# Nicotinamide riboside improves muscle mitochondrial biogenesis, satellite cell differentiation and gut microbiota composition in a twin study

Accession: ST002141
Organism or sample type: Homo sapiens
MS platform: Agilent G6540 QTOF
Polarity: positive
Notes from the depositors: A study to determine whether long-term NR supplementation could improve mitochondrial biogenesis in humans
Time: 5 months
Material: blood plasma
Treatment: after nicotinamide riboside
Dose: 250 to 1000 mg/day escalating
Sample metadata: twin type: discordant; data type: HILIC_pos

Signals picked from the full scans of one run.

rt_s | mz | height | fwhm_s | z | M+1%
7 | 156.111 | 6.2e2 | 14 | - | -
8 | 195.185 | 6.2e2 | 18 | - | -
9 | 167.116 | 4.8e2 | 13 | - | -
9 | 172.098 | 4.7e2 | 7 | - | -
9 | 169.093 | 4.6e2 | 4 | - | -
9 | 256.179 | 4.2e2 | 4 | - | -
9 | 127.086 | 5.2e2 | 9 | - | -
9 | 196.146 | 4.6e2 | 8 | - | -
9 | 354.339 | 4.4e2 | 12 | - | -
10 | 107.070 | 5.0e2 | 7 | - | -
10 | 454.381 | 4.4e2 | 4 | - | -
10 | 283.175 | 7.1e2 | 18 | - | -
10 | 199.181 | 6.0e2 | 5 | - | -
11 | 334.307 | 9.3e2 | 5 | - | -
11 | 170.129 | 7.9e2 | 5 | - | -
11 | 200.165 | 6.1e2 | 6 | - | -
11 | 372.347 | 4.5e2 | 16 | - | -
12 | 484.403 | 6.7e2 | 7 | - | -
13 | 193.143 | 7.9e2 | 15 | - | -
13 | 300.201 | 6.0e2 | 13 | - | -
13 | 372.272 | 5.5e2 | 6 | - | -
13 | 498.401 | 4.7e2 | 2 | - | -
13 | 272.230 | 3.9e2 | 4 | - | -
13 | 145.077 | 5.8e2 | 12 | - | -
13 | 214.183 | 4.5e2 | 4 | - | -
14 | 224.129 | 5.0e2 | 9 | - | -
14 | 306.279 | 4.7e2 | 6 | - | -
14 | 224.177 | 3.9e2 | 12 | - | -
15 | 327.199 | 4.6e2 | 4 | - | -
15 | 169.088 | 4.1e2 | 4 | - | -
15 | 289.293 | 6.4e2 | 13 | - | -
15 | 337.321 | 5.6e2 | 9 | - | -
15 | 141.102 | 5.1e2 | 10 | - | -
15 | 572.458 | 4.2e2 | 10 | - | -
15 | 152.099 | 4.0e2 | 10 | - | -
16 | 351.330 | 8.1e2 | 14 | - | -
16 | 277.198 | 6.8e2 | 8 | - | -
16 | 256.225 | 5.5e2 | 6 | - | -
16 | 371.326 | 4.9e2 | 5 | - | -
16 | 388.256 | 4.1e2 | 4 | - | -
